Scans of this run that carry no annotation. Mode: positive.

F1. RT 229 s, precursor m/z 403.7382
{"moz": [330.1080,315.0855,167.0674,217.0831,133.0853,291.1011,351.1215,337.1053,218.0872,89.0619], "i": [1000,961,541,539,536,526,498,461,435,432]}

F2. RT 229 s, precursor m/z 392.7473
{"moz": [133.0850,391.2024,89.0628,281.1231,298.1119,223.0790,155.0735,167.0714,285.0638,151.0780], "i": [1000,660,631,534,407,383,374,366,362,347]}

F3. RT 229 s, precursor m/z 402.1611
{"moz": [315.0866,316.0892,330.1060,323.1223,219.0790,167.0683,152.0449,293.0768,353.1024,331.1120], "i": [1000,425,376,303,270,224,208,208,201,198]}

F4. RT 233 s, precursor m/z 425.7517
{"moz": [133.0869,89.0599,177.1106,221.1361,180.9937,403.7067,225.1412,175.0942,424.1926,194.0925], "i": [1000,806,539,431,362,302,246,223,203,198]}

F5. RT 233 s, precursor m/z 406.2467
{"moz": [272.1508,273.1550,149.0548,404.1919,167.0687,247.0786,353.0935,225.1434,234.0441,173.0720], "i": [1000,364,97,91,82,81,77,72,70,67]}

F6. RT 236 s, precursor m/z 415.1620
{"moz": [245.0679,263.0782,227.0582,209.0491,246.0740,264.0816,233.0755,281.0920,189.0423,183.0293], "i": [1000,596,468,141,125,84,77,73,51,47]}

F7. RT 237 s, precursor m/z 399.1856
{"moz": [229.0919,247.1007,211.0862,231.0879,230.0945,381.1724,193.0699,399.1861,249.1025,245.0659], "i": [1000,854,339,300,277,248,148,144,136,110]}

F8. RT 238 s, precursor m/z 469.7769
{"moz": [133.0847,177.1114,261.1044,467.2624,199.1308,89.0572,199.0913,144.0785,337.1071,257.1662], "i": [1000,903,281,203,158,135,123,117,111,109]}

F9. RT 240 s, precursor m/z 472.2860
{"moz": [261.1073,233.0791,263.1200,89.0610,181.0470,301.1017,264.1256,265.1372,133.0818,262.1113], "i": [1000,345,310,174,150,133,109,107,106,102]}

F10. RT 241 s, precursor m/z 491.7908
{"moz": [388.1062,279.0717,233.0773,181.0475,285.0624,303.0285,281.1323,133.0621,279.1185,133.0857], "i": [1000,771,609,536,461,389,246,237,227,223]}

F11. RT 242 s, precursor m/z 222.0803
{"moz": [199.0449,105.0339,181.0328,149.0601,200.0448,201.0431,163.0228,207.0462,129.0384,164.0266], "i": [1000,664,269,249,241,194,163,128,87,84]}

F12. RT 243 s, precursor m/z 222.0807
{"moz": [199.0449,105.0338,181.0343,149.0568,200.0477,201.0436,163.0227,207.0489,106.0391,182.0359], "i": [1000,396,232,195,181,131,105,74,57,57]}

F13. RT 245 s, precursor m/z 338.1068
{"moz": [215.0216,105.0335,160.9898,216.0230,197.0116,285.0624,179.0004,267.0520,163.0285,106.0386], "i": [1000,691,363,328,326,297,288,164,155,151]}

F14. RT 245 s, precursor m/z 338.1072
{"moz": [105.0338,215.0213,197.0116,160.9921,179.0000,285.0622,216.0224,181.0359,199.0419,219.0169], "i": [1000,809,427,399,361,228,217,191,186,172]}

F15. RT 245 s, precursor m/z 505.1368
{"moz": [285.0637,215.0224,267.0522,295.0461,295.1513,313.0600,249.0420,178.9994,197.0135,233.0795], "i": [1000,986,885,567,476,456,353,318,267,225]}

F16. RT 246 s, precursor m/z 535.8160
{"moz": [325.1941,133.0844,323.1448,323.1804,325.1240,177.1140,233.0810,295.1447,166.0876,295.0414], "i": [1000,971,825,603,603,587,542,479,407,353]}

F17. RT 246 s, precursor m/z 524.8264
{"moz": [181.0502,233.0771,325.0897,185.0784,316.1087,315.0948,311.1752,422.1611,111.0716,353.0097], "i": [1000,354,238,219,141,102,102,98,95,93]}

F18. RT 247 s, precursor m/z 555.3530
{"moz": [177.1115,221.1390,365.0211,184.0748,133.0860,283.1778,347.0092,239.1453,199.1250,265.1643], "i": [1000,878,583,397,357,307,255,251,237,189]}

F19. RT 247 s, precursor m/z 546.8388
{"moz": [337.1037,338.1062,233.0767], "i": [1000,175,124]}

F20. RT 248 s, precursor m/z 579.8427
{"moz": [133.0862,337.1033,177.1100,367.1434,366.1448,283.1717,267.1568,221.1383,338.1138,365.1382], "i": [1000,928,555,338,335,313,307,291,249,245]}

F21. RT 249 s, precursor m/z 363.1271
{"moz": [163.0758,285.0651,105.0336,164.0789,106.0351,282.0890,261.1141,119.0844,243.0923,186.0357], "i": [1000,570,520,427,372,315,246,204,177,170]}

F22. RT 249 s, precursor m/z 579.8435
{"moz": [337.1031,133.0864,177.1110,366.1347,365.1356,263.0869,338.1083,367.1319,267.1516,265.1430], "i": [1000,554,387,373,364,292,239,237,230,152]}

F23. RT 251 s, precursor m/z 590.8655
{"moz": [277.1056,337.1031,365.1343,177.1106,278.1068,133.0851,588.8295,338.1201,134.0870,366.1390], "i": [1000,641,511,254,207,100,98,91,89,87]}

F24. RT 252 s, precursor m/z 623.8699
{"moz": [133.0855,177.1125,283.1732,337.1027,221.1356,365.1344,622.0254,623.8663,353.2123,233.0769], "i": [1000,967,572,421,385,366,347,315,253,249]}

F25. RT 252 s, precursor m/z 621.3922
{"moz": [277.1028,177.1109,278.1055,133.0851,365.1338,221.1409,166.0900,144.0782,305.1316,337.1025], "i": [1000,322,312,275,212,176,142,141,120,115]}

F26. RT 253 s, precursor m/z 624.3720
{"moz": [133.0863,177.1109,365.1324,188.1058,622.0334,277.1031,337.1057,327.1350,338.1158,210.1086], "i": [1000,417,407,354,351,344,341,258,245,228]}

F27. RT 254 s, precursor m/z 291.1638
{"moz": [193.0908,175.0792,194.0925,209.0681,273.1537,195.0892,215.0242,255.1386,176.0828,191.0553], "i": [1000,226,196,175,142,110,74,74,69,68]}

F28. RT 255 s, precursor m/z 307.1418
{"moz": [209.0681,191.0584,173.0483,155.0372,227.0807,210.0710], "i": [1000,242,175,121,82,68]}

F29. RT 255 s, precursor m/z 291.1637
{"moz": [193.0916,195.0880,194.0895,175.0814,209.0712,273.1547,255.1432,231.1070,157.0686,176.0887], "i": [1000,171,166,143,140,125,101,80,52,47]}

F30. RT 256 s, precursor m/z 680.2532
{"moz": [365.1347,337.1033,366.1375,338.1071,367.1388], "i": [1000,525,219,147,45]}

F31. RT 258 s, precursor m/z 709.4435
{"moz": [365.1346,366.1402,177.1119,133.0880,367.2071,367.1385,221.1369,399.0991,87.0455,99.0787], "i": [1000,294,149,111,76,73,56,51,51,49]}

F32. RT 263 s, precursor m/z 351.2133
{"moz": [351.2118,333.2070,215.0247,129.0714,178.9965,349.1977,131.0902,133.1009,116.0040,349.1524], "i": [1000,171,54,42,37,34,34,34,28,27]}

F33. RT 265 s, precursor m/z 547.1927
{"moz": [337.1021,338.1066,233.0775,335.1801], "i": [1000,195,153,73]}

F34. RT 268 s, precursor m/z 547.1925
{"moz": [337.1037,338.1059,233.0784,339.1126], "i": [1000,159,120,42]}

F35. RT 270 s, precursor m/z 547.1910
{"moz": [337.1025,338.1069,233.0784], "i": [1000,200,128]}

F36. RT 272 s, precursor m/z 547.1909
{"moz": [337.1026,338.1072,233.0779], "i": [1000,183,111]}

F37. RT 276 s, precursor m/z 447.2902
{"moz": [447.2888,215.0218,143.1097,205.1256,285.0627,105.0698,125.0512,335.1793,233.0765,141.0953], "i": [1000,106,55,41,39,38,38,37,36,35]}

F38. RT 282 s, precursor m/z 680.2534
{"moz": [365.1345,337.1024,366.1358,338.1063,367.1398], "i": [1000,583,234,149,58]}

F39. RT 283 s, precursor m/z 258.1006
{"moz": [105.0337,163.0770,215.0204,106.0353,178.9995,197.0117,164.0744,233.0296], "i": [1000,208,137,89,52,50,41,41]}

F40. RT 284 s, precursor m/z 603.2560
{"moz": [365.1347,366.1380,261.1075,367.1374], "i": [1000,280,124,49]}

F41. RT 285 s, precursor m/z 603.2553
{"moz": [365.1344,261.1090,366.1417,289.1411], "i": [1000,261,145,64]}

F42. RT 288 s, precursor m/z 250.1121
{"moz": [199.0437,105.0343,239.0747,240.0781,200.0466,221.0632,181.0343,163.0769,203.0534,135.0465], "i": [1000,955,713,318,302,299,261,240,160,151]}

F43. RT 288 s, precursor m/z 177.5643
{"moz": [105.0330,133.0161,151.0267,130.9992,117.0086,105.0707,123.0781,112.9886,95.0494,173.0448], "i": [1000,314,205,184,90,84,84,72,71,60]}

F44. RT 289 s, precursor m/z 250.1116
{"moz": [105.0329,199.0436,239.0764,221.0653,181.0338,240.0775,201.0433,203.0586,200.0467,222.0683], "i": [1000,945,870,423,422,412,369,280,260,164]}

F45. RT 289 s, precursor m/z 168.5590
{"moz": [105.0317,77.0413,167.0233,107.0861,149.0052,137.0124,116.0084,139.0745,106.0315,131.0042], "i": [1000,152,127,110,94,91,87,84,81,81]}

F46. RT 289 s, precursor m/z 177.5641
{"moz": [105.0347,115.0072,133.0143,77.0392,112.9899,105.0684,118.0706,161.0886,119.0466,78.0563], "i": [1000,222,221,151,113,98,88,80,73,70]}

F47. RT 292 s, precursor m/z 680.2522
{"moz": [365.1345,337.1049,366.1398,338.1043,445.2354], "i": [1000,345,206,57,47]}

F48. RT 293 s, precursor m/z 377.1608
{"moz": [258.1010,295.0826,215.0215,197.0817,313.0937,105.0336,197.0107,179.0011,277.0722,191.0583], "i": [1000,595,390,295,225,154,149,140,135,91]}

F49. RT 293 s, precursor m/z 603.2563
{"moz": [365.1346,261.1083,366.1392], "i": [1000,283,203]}

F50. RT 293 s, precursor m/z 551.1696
{"moz": [313.0941,331.0606,215.0221,295.0844,197.0136,333.0594,261.1078,314.1000,277.0735,179.0051], "i": [1000,666,604,588,204,203,182,158,122,113]}

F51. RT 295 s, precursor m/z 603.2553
{"moz": [365.1346,261.1085,366.1380,367.1398,262.1114], "i": [1000,311,209,51,46]}

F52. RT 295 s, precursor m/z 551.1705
{"moz": [215.0222,295.0840,313.0951,331.0601,333.0563,277.0719,314.1003,261.1094,255.0529,197.0094], "i": [1000,906,853,764,420,320,293,255,244,211]}

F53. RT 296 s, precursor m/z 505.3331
{"moz": [505.3339,267.1559,261.1095,215.0206,268.1579,178.9994,313.0965,265.1784,207.1349,269.1599], "i": [1000,655,256,111,70,67,53,47,39,33]}

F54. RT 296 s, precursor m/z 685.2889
{"moz": [353.2281,354.2331,387.2050,371.2330,445.2346,313.0949,447.1667,261.1070,295.0891,465.1781], "i": [1000,313,219,206,180,165,159,151,151,142]}

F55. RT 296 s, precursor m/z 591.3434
{"moz": [353.2278,261.1092,354.2281,371.2283,262.1143,337.0979,335.2095,231.1072,351.2114,387.2053], "i": [1000,868,209,182,134,83,78,75,59,51]}

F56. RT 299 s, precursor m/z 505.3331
{"moz": [505.3339,267.1534,261.1089,265.1776,503.3015,163.0752,268.1592,265.1393,287.1169,267.0821], "i": [1000,265,232,111,105,97,80,70,68,61]}

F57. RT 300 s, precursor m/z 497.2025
{"moz": [261.1089,259.0924,437.1791,377.1557,317.1394,262.1115,175.1116,257.1124,497.1977], "i": [1000,294,121,63,57,52,47,46,45]}

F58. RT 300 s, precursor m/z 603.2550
{"moz": [365.1346,261.1074,366.1370], "i": [1000,199,196]}

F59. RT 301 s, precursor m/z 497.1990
{"moz": [261.1088,259.0923,262.1101,437.1812,175.1116,377.1531,157.1013,257.1143], "i": [1000,131,103,103,76,51,44,42]}

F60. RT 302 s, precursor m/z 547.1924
{"moz": [337.1039,338.1039,233.0771], "i": [1000,234,132]}

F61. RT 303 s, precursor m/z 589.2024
{"moz": [337.1040,275.0893,338.1013,261.1063,339.1014,339.2237,370.2085], "i": [1000,365,188,56,50,42,41]}

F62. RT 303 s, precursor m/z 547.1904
{"moz": [337.1037,233.0784,338.1082], "i": [1000,185,176]}

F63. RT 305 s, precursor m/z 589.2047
{"moz": [337.1002,338.1117,275.0849,365.1360,261.1113,276.0872,257.1100,163.0752,339.1069,277.0988], "i": [1000,261,228,148,135,102,75,69,62,58]}

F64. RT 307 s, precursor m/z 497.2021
{"moz": [259.0929,261.1082,260.0958,377.1527,437.1762,497.1990,262.1110,175.1153,133.1015,337.1034], "i": [1000,708,140,131,95,85,84,47,45,43]}

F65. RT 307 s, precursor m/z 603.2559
{"moz": [365.1344,261.1099,366.1382,259.0959,337.0997], "i": [1000,220,213,127,68]}

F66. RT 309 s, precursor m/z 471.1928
{"moz": [261.1082,233.0774,245.0676,263.0768,259.0932,149.0606,125.0965,262.1068,211.1066,293.1703], "i": [1000,265,194,186,164,96,85,82,60,59]}

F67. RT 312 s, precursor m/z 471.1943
{"moz": [261.1075,301.0937,233.0789,227.0577,245.0697,263.0785,471.1893,262.1116,228.0597,149.0593], "i": [1000,272,257,233,230,209,191,105,98,96]}

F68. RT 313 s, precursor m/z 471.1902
{"moz": [261.1097,262.1098,263.0774,471.1888,259.0966,245.0684,337.1028,263.1674,300.9689,233.0820], "i": [1000,213,176,133,100,98,96,86,78,76]}

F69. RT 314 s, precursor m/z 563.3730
{"moz": [563.3774,337.0996,233.0710,354.2230,352.9868,365.1328,374.2299,261.1078,338.1062,269.1444], "i": [1000,111,62,31,30,29,28,26,26,24]}

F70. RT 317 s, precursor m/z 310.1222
{"moz": [166.9548,116.0177,118.0323,100.0229,86.9914,102.9846,105.0712,117.0215,100.9914,223.0623], "i": [1000,640,334,269,180,145,92,89,87,82]}

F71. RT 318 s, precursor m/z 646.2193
{"moz": [332.1039,149.0597,337.1021,177.0266,140.0138,334.1035,333.1173,335.1904,331.1514,365.1323], "i": [1000,600,549,326,116,100,89,77,59,57]}

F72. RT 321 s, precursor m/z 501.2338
{"moz": [261.1085,263.1175,262.1076,105.0322,191.1037,223.0864,95.0838,163.0806,155.1027,98.1158], "i": [1000,177,114,101,101,98,92,91,84,82]}

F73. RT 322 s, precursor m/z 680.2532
{"moz": [365.1343,337.1026,366.1372,338.1059], "i": [1000,519,208,101]}

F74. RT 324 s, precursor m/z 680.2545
{"moz": [365.1346,337.1031,366.1382,338.1066], "i": [1000,447,199,103]}

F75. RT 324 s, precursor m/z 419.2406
{"moz": [419.2419,149.0611,105.0273,217.1488,417.2190,267.0895,149.0266,189.1092,160.9935,264.9104], "i": [1000,189,118,117,113,107,98,88,86,86]}

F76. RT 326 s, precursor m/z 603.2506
{"moz": [365.1338,366.1375,261.1086,337.1098,367.2000,227.1221], "i": [1000,155,155,142,42,42]}

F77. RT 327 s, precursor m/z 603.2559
{"moz": [365.1346,261.1090,366.1398,337.1035,367.1411], "i": [1000,298,199,188,74]}

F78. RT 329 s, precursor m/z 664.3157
{"moz": [353.1006,337.1044,227.1423,185.1295,365.1339,287.1666,609.2517,338.1076,209.1369,354.1071], "i": [1000,479,277,95,88,75,56,55,52,49]}

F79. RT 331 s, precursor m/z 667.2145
{"moz": [353.0985,337.1038,354.1031,338.1069,609.2520,227.1423], "i": [1000,533,198,100,78,40]}

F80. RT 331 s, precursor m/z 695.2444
{"moz": [353.0983,365.1340,354.1013,366.1377], "i": [1000,924,255,212]}

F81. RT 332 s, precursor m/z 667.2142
{"moz": [353.0984,337.1035,354.1029,609.2502,338.1071,227.1417,549.2291], "i": [1000,491,180,104,93,53,42]}

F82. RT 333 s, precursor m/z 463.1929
{"moz": [463.1946,347.1091,243.0802,384.0200,261.1095,231.0221,461.2695,259.0661,89.0558,99.9782], "i": [1000,147,141,100,99,96,92,84,83,83]}

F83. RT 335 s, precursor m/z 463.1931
{"moz": [463.1946,347.1100,461.2729,348.1192,121.0283,262.1130,233.0732,205.0466,288.0294,339.1113], "i": [1000,188,79,71,67,56,54,53,50,48]}

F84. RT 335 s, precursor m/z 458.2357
{"moz": [149.0578,105.0319,223.1302,365.1524,227.1343,339.1964,163.0832,333.2132,326.0927,337.1431], "i": [1000,207,111,111,110,98,90,89,89,89]}

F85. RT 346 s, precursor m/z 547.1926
{"moz": [337.1044,338.1047,233.0756,261.1079], "i": [1000,171,122,43]}

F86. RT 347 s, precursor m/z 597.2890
{"moz": [597.2834,337.1038,595.3448,409.1755,401.2272,211.0940,371.1570,247.1066,135.1264,339.1053], "i": [1000,286,154,149,125,120,119,110,108,104]}

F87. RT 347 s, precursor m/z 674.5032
{"moz": [365.1346,163.0715,337.1022,558.1996,639.4731,243.0986,117.0873,169.1025,253.1543,671.2775], "i": [1000,438,274,94,80,75,70,69,69,66]}

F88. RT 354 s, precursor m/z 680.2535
{"moz": [365.1338,337.1019,366.1378,338.1044], "i": [1000,436,248,113]}

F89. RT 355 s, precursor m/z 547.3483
{"moz": [337.1035,233.0771,338.1053,387.2366,189.1104], "i": [1000,148,147,75,66]}

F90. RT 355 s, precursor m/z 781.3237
{"moz": [781.3172,721.2972,661.2715,279.1685,147.1176,175.1114,722.2913,337.1071,399.7766,117.0739], "i": [1000,219,195,172,145,144,137,135,105,98]}

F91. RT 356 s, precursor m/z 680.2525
{"moz": [365.1343,337.1022,366.1388,338.1064,367.1404], "i": [1000,477,302,109,52]}

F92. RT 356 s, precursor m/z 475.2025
{"moz": [149.0585,105.0333,149.0258,355.1774,415.1877,307.1529,163.0737,106.0373,161.0398,96.0929], "i": [1000,263,200,186,136,131,126,106,102,101]}

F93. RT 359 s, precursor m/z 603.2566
{"moz": [365.1375,261.1077,366.1371,189.1135,401.2156,227.1307,291.1939,158.0998,337.1064,367.1463], "i": [1000,165,158,136,95,80,74,64,59,59]}

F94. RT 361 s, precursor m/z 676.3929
{"moz": [365.1342,337.1018,366.1404,163.0744,338.1104,149.0621], "i": [1000,611,142,76,45,41]}

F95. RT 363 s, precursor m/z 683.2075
{"moz": [337.1036,217.0466,338.1078,369.0919,365.1359,366.1385,339.1105], "i": [1000,305,224,186,175,128,40]}

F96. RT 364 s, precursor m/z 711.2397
{"moz": [365.1339,366.1362,217.0460,369.0922,149.0597,366.1037,395.1627,367.1394,235.0531], "i": [1000,387,312,174,95,64,49,44,42]}

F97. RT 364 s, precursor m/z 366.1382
{"moz": [105.0341,149.0591,106.0376,181.0458,150.0635,217.0440,197.0107,178.9963,106.1074,105.0921], "i": [1000,781,135,110,77,58,46,46,42,42]}

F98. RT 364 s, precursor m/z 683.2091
{"moz": [337.1036,338.1073,366.1354,217.0467,365.1347,369.0936,367.1427], "i": [1000,387,330,302,269,82,53]}

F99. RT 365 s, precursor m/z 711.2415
{"moz": [365.1359,366.1380,149.0603,395.1645,217.0465,369.0891,367.1421,437.1977,366.1076,337.1013], "i": [1000,442,243,147,135,125,108,104,89,73]}

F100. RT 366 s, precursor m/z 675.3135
{"moz": [365.1359,337.1038,437.1930,163.0762,438.1955,149.0589,366.1397], "i": [1000,502,411,222,181,109,53]}

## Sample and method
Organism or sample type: Homo sapiens
MS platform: maXis
Study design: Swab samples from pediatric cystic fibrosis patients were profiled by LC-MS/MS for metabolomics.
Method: maXis LC-MS/MS
Clinical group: pediatric cystic fibrosis
Data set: Pediatric CF samples
